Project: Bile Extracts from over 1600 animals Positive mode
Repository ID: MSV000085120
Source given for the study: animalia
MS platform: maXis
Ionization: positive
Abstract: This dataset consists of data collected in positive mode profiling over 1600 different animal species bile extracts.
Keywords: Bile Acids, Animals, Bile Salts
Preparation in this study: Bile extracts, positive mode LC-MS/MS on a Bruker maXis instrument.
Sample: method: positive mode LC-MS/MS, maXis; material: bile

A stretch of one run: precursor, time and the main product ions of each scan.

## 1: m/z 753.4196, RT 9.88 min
large (over 30%): m/z 686.434	685.432
medium (5 to 30%): m/z 703.466	687.423	226.952	216.921	158.961
small (up to 5%): m/z 686.318	686.267	685.231	616.504	615.496	421.242	413.265	410.854	352.892	320.037	281.996	270.977	227.961	218.926	161.014	135.005

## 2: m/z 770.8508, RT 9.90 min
large (over 30%): m/z 226.951
medium (5 to 30%): m/z 430.910	362.924	294.935	216.927	158.962
small (up to 5%): m/z 768.531	685.451	685.400	363.936	314.869	302.086	227.956	226.841	200.953	120.992	104.069

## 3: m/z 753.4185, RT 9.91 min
large (over 30%): m/z 686.431	685.433	226.954
medium (5 to 30%): m/z 687.446	685.259	615.511	410.855	352.908	218.920	216.919	158.960	135.003
small (up to 5%): m/z 663.444	616.516	484.955	477.056	342.874	294.927	292.945	283.976	227.959	200.950

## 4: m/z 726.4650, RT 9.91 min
large (over 30%): m/z 686.436	685.433
medium (5 to 30%): m/z 687.442
small (up to 5%): m/z 688.445	589.531	588.530

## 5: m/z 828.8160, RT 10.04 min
large (over 30%): m/z 226.951	216.923
medium (5 to 30%): m/z 825.664	488.872	430.917	422.876	421.889	420.886	362.924	362.886	354.896	352.896	296.924	294.938	284.904	244.965	226.882	218.918	200.937	184.078	158.964
small (up to 5%): m/z 826.771	420.948	418.858	406.948	265.285	135.010	134.017

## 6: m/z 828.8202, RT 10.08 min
large (over 30%): m/z 226.950	216.920
medium (5 to 30%): m/z 556.848	430.922	422.892	420.885	362.929	354.898	352.899	294.942	287.969	284.902	218.920	204.004	200.956	158.962
small (up to 5%): m/z 826.594	652.992	488.877	472.891	421.223	404.893	352.850	285.928	270.972	264.273	228.958	227.958

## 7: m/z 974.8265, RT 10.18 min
large (over 30%): m/z 430.912	362.923	226.949
medium (5 to 30%): m/z 566.883	498.900	432.924	352.904	294.933	270.975	226.882	158.963
small (up to 5%): m/z 970.698	908.793	758.808	673.805	609.121	566.818	500.829	494.907	431.924	336.929	244.943	227.169	109.101

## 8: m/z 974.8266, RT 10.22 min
large (over 30%): m/z 430.910	362.927	226.951
medium (5 to 30%): m/z 634.883	566.878	498.908	430.838	294.935	270.978	227.950	216.927	158.962
small (up to 5%): m/z 907.788	770.949	702.869	633.533	556.759	548.860	540.889	432.918	396.895	378.939	362.860	339.164	296.946	190.920	162.052	135.012

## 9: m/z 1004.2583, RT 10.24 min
large (over 30%): m/z 1004.249	226.954
medium (5 to 30%): m/z 598.820	498.893	430.914	394.888	362.927	362.881	355.075	216.925	200.953
small (up to 5%): m/z 640.891	532.879	464.928	462.861	458.876	431.923	392.882	380.979	356.076	351.203	299.075	294.940	270.982	260.952	241.070	226.892	158.966

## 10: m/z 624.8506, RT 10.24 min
large (over 30%): m/z 622.033	226.951	216.922
medium (5 to 30%): m/z 623.029	558.024	541.015	540.011	539.974	539.889	477.973	475.989	455.977	393.958	352.895	218.923	200.953	158.963	135.003
small (up to 5%): m/z 621.927	621.871	493.991	331.957	309.955	294.945	290.929	267.936	228.956	187.946

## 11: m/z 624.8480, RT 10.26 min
large (over 30%): m/z 622.034	226.953
medium (5 to 30%): m/z 623.033	622.997	558.002	540.011	478.000	475.997	393.970	226.899	218.920	216.920	200.956	158.963
small (up to 5%): m/z 622.923	478.992	477.956	457.946	422.231	420.877	413.987	352.903	288.189	284.888	268.962	262.967	207.962	189.009

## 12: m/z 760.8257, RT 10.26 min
large (over 30%): m/z 226.947	216.922	184.073
medium (5 to 30%): m/z 430.901	420.876	391.205	362.930	354.902	352.902	336.926	294.934	270.978	244.972	226.913	218.918	200.952	158.963
small (up to 5%): m/z 693.420	635.561	519.756	510.800	418.861	396.092	393.228	289.907	228.963	227.961

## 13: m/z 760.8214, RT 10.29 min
large (over 30%): m/z 226.950	216.920
medium (5 to 30%): m/z 420.880	362.927	352.891	294.933	270.977	227.944	218.917	200.953	184.069	158.961	158.932
small (up to 5%): m/z 431.124	336.935	284.905	185.076	136.005	135.003

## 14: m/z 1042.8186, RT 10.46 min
large (over 30%): m/z 430.918	362.929	226.953
medium (5 to 30%): m/z 836.655	770.852	702.866	634.862	566.875	566.810	499.909	498.895	431.924	430.842	420.887	400.107	396.861	362.858	352.896	336.931	302.982	294.939	270.966	216.925	200.949	158.963	143.100
small (up to 5%): m/z 566.930	378.925

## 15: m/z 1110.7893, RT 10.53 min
large (over 30%): m/z 430.916	362.923	226.950
medium (5 to 30%): m/z 776.781	770.790	702.878	702.820	643.534	634.875	566.890	498.896	430.864	352.864	294.945	270.986	243.930	227.955	200.946	158.967	135.005
small (up to 5%): m/z 838.824	809.558	770.840	706.793	499.882	431.908	363.929	174.938

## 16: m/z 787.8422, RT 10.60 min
large (over 30%): m/z 226.950	184.072
medium (5 to 30%): m/z 721.538	447.903	430.920	404.902	380.956	378.931	354.228	353.229	313.028	312.040	308.968	294.938	270.966	244.976	244.915	243.937	242.940	226.918	218.921	200.948	200.919	185.078	176.065	174.956	158.961	135.003

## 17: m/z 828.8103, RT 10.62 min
large (over 30%): m/z 226.952	216.923
medium (5 to 30%): m/z 488.876	430.912	422.885	422.852	420.891	420.828	404.900	362.921	354.900	352.891	336.928	294.933	284.898	227.960	218.920	200.945	158.965	135.005
small (up to 5%): m/z 583.812	556.873	472.904	422.960	362.882	349.274	283.968	281.002

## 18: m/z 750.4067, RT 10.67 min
large (over 30%): m/z 711.378	710.388	709.382
medium (5 to 30%): m/z 712.374	709.240	616.571	226.952	158.966	135.005
small (up to 5%): m/z 750.405	713.384	709.169	695.339	693.372	693.273	679.532	678.611	654.310	653.337	617.573	271.976	270.973	243.942	226.897	218.931	216.924	200.955	158.943

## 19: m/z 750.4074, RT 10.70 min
large (over 30%): m/z 711.376	710.384	709.381
medium (5 to 30%): m/z 712.360	709.245	616.561	270.975	226.947	216.917	158.966	135.000
small (up to 5%): m/z 750.397	713.392	712.212	696.351	693.360	617.566	476.985	421.237	410.850	346.002	328.922	294.939	243.944	217.943	202.959	200.952	140.976

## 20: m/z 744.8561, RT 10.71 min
large (over 30%): m/z 270.980	200.951
medium (5 to 30%): m/z 678.605	426.199	404.927	336.928	271.951	270.926	268.941	252.964	226.952	218.912	216.917	176.063	158.965	136.004	135.000
small (up to 5%): m/z 742.573	562.941	542.240	377.195	375.217	362.920	269.979	200.908

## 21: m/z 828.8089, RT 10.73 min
large (over 30%): m/z 226.951	216.919
medium (5 to 30%): m/z 488.883	430.906	422.879	420.888	362.935	352.887	352.851	336.924	270.976	227.950	218.919	200.950	158.960
small (up to 5%): m/z 761.369	752.708	526.227	474.954	357.156	354.891	354.815	353.896	286.897	285.887	284.951	269.987	200.905

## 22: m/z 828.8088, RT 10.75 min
large (over 30%): m/z 226.950	216.919
medium (5 to 30%): m/z 526.258	488.896	488.856	430.940	430.915	422.867	420.887	362.933	354.893	352.892	352.832	336.923	294.946	294.919	284.886	284.006	226.907	218.920	200.954	158.963
small (up to 5%): m/z 463.178	406.935	356.044	213.007	201.050	135.000

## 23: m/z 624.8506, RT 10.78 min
large (over 30%): m/z 622.032	226.951	216.922
medium (5 to 30%): m/z 623.015	621.889	558.012	541.004	540.012	478.975	477.993	475.982	415.972	413.964	394.960	393.971	336.922	312.044	311.298	287.942	284.905	271.920	265.274	264.269	264.228	218.916	200.954	167.047	158.966

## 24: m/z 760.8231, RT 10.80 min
large (over 30%): m/z 226.951	216.924
medium (5 to 30%): m/z 488.883	430.908	421.229	420.875	362.927	354.891	352.893	294.939	284.908	270.982	270.957	228.949	227.958	222.971	218.915	200.951	184.074	158.962	135.003
small (up to 5%): m/z 488.995	374.910	352.841	216.887	184.046	149.951

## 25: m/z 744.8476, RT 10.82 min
large (over 30%): m/z 336.932	270.974	226.952	200.953	135.000
medium (5 to 30%): m/z 617.543	612.423	474.928	472.910	437.172	430.932	404.920	404.885	379.180	378.858	375.204	374.191	362.934	362.901	268.969	244.978	244.918	227.950	216.909	200.912	161.017	159.035	158.958

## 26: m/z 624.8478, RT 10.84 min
large (over 30%): m/z 622.029	226.948	216.924	158.964
medium (5 to 30%): m/z 623.026	563.807	541.016	540.002	478.002	475.997	415.965	413.977	393.972	352.889	331.945	264.268	227.957	217.930	200.950	162.051	148.931	134.996
small (up to 5%): m/z 621.850	559.000	558.006	354.901	270.971	148.018

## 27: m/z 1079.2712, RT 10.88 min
large (over 30%): m/z 1079.269	1077.273	226.950
medium (5 to 30%): m/z 1077.134	1076.251	808.570	686.592	556.853	532.871	530.865	498.890	466.901	464.892	432.916	430.916	396.879	371.101	362.920	357.065	336.923	294.940	272.951	270.975	228.950	218.915	216.917	200.953	158.965

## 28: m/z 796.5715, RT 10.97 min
large (over 30%): m/z 662.599	660.589	226.950
medium (5 to 30%): m/z 727.475	664.592	663.604	661.576	661.476	542.489	512.216	511.229	416.846	392.890	355.010	270.984	200.933	185.081	184.073	159.971	158.963	146.972	135.002	132.983

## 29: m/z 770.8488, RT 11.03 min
large (over 30%): m/z 226.950
medium (5 to 30%): m/z 430.913	362.923	294.939	158.963
small (up to 5%): m/z 728.497	727.497	727.421	710.456	645.535	498.896	299.032	296.972	270.963	232.023	228.947	227.956	216.924	213.085	159.959

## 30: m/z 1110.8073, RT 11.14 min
large (over 30%): m/z 498.898	430.911	362.922	226.949
medium (5 to 30%): m/z 838.840	770.821	770.779	702.887	634.879	634.831	570.951	566.898	499.888	498.797	431.918	430.869	379.903	363.923	362.843	338.962	312.047	294.943	270.980	227.956	158.962	135.006
small (up to 5%): m/z 336.920	132.951

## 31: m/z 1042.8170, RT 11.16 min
large (over 30%): m/z 430.912	362.927	226.950
medium (5 to 30%): m/z 702.879	634.880	566.890	498.910	498.851	430.840	363.928	336.922	294.938	227.955	158.961
small (up to 5%): m/z 903.747	902.739	901.716	835.697	702.824	636.724	567.910	501.982	499.891	431.938	358.987	301.205	298.016	216.924

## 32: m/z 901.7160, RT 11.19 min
large (over 30%): m/z 226.953
medium (5 to 30%): m/z 901.718	835.707	830.455	621.478	599.493	498.921	430.907	362.927	336.918	327.029	294.927	226.911	200.959	158.965
small (up to 5%): m/z 834.668	743.866	599.436	565.868	464.731	270.966	227.959	135.003	95.084

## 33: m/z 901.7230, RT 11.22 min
large (over 30%): m/z 226.951
medium (5 to 30%): m/z 899.696	836.681	834.671	831.505	772.882	622.465	621.495	621.446	599.508	498.921	485.183	430.918	430.836	423.936	362.972	362.913	354.906	336.921	294.933	270.973	265.963	234.898	228.948	202.995	200.952	158.964	111.081

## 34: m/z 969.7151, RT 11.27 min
large (over 30%): m/z 901.732	226.952
medium (5 to 30%): m/z 903.735	902.708	901.673	901.605	634.887	622.521	621.517	566.862	498.911	472.905	430.909	427.058	420.894	362.918	296.981	294.937	270.974	231.092	200.950	158.963
small (up to 5%): m/z 897.761	835.671	490.824	370.917	254.005

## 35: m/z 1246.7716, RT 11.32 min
large (over 30%): m/z 498.900	430.913	226.950
medium (5 to 30%): m/z 1077.805	1042.840	906.835	902.726	901.740	838.860	834.594	772.828	770.861	702.852	634.882	634.802	608.879	568.874	566.889	500.897	499.899	432.923	431.916	363.933	362.924	294.934	270.981	227.954	158.967

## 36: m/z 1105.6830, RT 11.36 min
large (over 30%): m/z 226.953
medium (5 to 30%): m/z 901.732	831.529	634.881	566.881	498.900	430.908	362.926	362.869	294.940	270.986	228.956	200.954	158.960
small (up to 5%): m/z 902.732	770.859	702.880	634.778	542.917	490.955	394.888	227.958	158.911

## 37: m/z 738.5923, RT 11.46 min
large (over 30%): m/z 671.612	670.612	226.950
medium (5 to 30%): m/z 674.606	672.610	670.536	566.885	500.054	430.905	299.038	270.982	255.967	243.947	200.943	158.964
small (up to 5%): m/z 693.453	671.498	335.216	176.069

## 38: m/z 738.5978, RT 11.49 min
large (over 30%): m/z 671.615	670.607
medium (5 to 30%): m/z 674.610	672.595	362.923	226.952	200.950
small (up to 5%): m/z 673.612	671.488	671.435	670.458	670.420	477.204	430.914	271.980	270.967	227.954	158.954	158.940	135.005

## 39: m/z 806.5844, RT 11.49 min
large (over 30%): m/z 671.604	670.611	226.947
medium (5 to 30%): m/z 674.616	672.620	670.521	625.501	362.930	294.937	200.936	158.962
small (up to 5%): m/z 749.505	673.572	670.453	566.864	526.264	430.945	369.193	351.031	270.985	226.900	200.902	158.011	147.015	146.986

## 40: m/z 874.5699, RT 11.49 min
large (over 30%): m/z 226.952	158.963
medium (5 to 30%): m/z 674.588	671.617	670.608	670.539	431.936	430.908	362.831	270.974	216.920	146.979	135.003
small (up to 5%): m/z 871.682	808.576	631.530	362.913	294.881	158.918

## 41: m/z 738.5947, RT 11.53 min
large (over 30%): m/z 671.615	670.610
medium (5 to 30%): m/z 674.603	672.617	671.518	670.431	226.953	158.964
small (up to 5%): m/z 673.604	673.461	672.541	672.439	670.910	670.319	670.214	465.202	430.926	430.423	362.929	329.225	294.915	244.976	227.948	200.951	175.018

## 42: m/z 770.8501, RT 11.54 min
large (over 30%): m/z 226.951
medium (5 to 30%): m/z 430.917	362.926	158.965
small (up to 5%): m/z 709.509	706.615	498.886	498.855	362.868	294.932	228.954	228.917	227.951	175.011	163.026	134.967

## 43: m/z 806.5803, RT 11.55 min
large (over 30%): m/z 671.615	670.604	226.948
medium (5 to 30%): m/z 674.602	670.466	625.514	430.921	362.921	312.042	294.933	200.956	158.971	146.971
small (up to 5%): m/z 749.490	675.643	674.558	672.585	626.436	603.507	583.050	392.875	363.894	310.944	260.912	208.939	135.005

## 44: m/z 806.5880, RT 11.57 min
large (over 30%): m/z 671.621	670.618	226.950
medium (5 to 30%): m/z 803.625	749.522	674.603	672.623	671.521	670.417	625.510	480.201	430.918	404.912	362.916	311.037	294.937	270.978	200.951	162.038	158.963	156.981	146.982	132.997

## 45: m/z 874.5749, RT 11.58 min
large (over 30%): m/z 226.950	158.965
medium (5 to 30%): m/z 809.586	671.608	670.614	670.568	566.911	430.915	362.925	362.889	294.931	270.969	227.949	146.983
small (up to 5%): m/z 808.529	668.880	647.457	200.952	176.054	160.962	153.119

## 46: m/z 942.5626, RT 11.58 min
large (over 30%): m/z 226.950
medium (5 to 30%): m/z 674.600	671.631	670.616	498.888	430.911	362.923	294.929	158.965
small (up to 5%): m/z 706.624	702.861	671.591	566.884	474.936	431.907	407.951	363.924	362.816	301.052	271.974	243.936	230.006	227.955	227.941	201.960

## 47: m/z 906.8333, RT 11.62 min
large (over 30%): m/z 362.922	226.950
medium (5 to 30%): m/z 498.904	430.911	294.937	158.963
small (up to 5%): m/z 864.618	670.590	566.898	431.928	431.870	430.842	416.969	380.931	363.922	227.954	226.875	200.954

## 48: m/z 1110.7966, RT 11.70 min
large (over 30%): m/z 498.900	430.905	362.925	226.951
medium (5 to 30%): m/z 770.832	703.871	702.874	635.881	634.879	567.907	566.886	473.971	432.914	431.889	430.834	297.991	294.941	226.902	158.962	135.000
small (up to 5%): m/z 1109.191	838.820	514.981	463.182	431.844	363.931	336.926	270.981

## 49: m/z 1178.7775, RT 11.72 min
large (over 30%): m/z 634.874	498.906	430.911	362.924	226.952
medium (5 to 30%): m/z 974.822	907.806	838.830	770.851	703.873	702.866	702.679	644.585	635.900	634.829	566.889	566.842	564.919	515.871	499.935	499.897	498.840	431.886	392.026	362.871	294.927	226.900	158.964

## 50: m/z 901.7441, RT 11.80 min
large (over 30%): m/z 294.938	226.954
medium (5 to 30%): m/z 654.619	622.489	600.542	599.499	566.876	498.913	492.922	430.917	428.985	362.932	362.886	285.914	270.982	258.937	244.071	226.895	200.960	176.064	158.969	135.000

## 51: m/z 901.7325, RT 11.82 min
large (over 30%): m/z 226.950
medium (5 to 30%): m/z 901.725	622.496	621.477	498.905	498.861	430.917	430.889	379.912	362.920	362.892	358.955	312.042	303.217	294.937	270.980	200.955	158.966
small (up to 5%): m/z 599.500	429.006	422.901	325.220	206.060
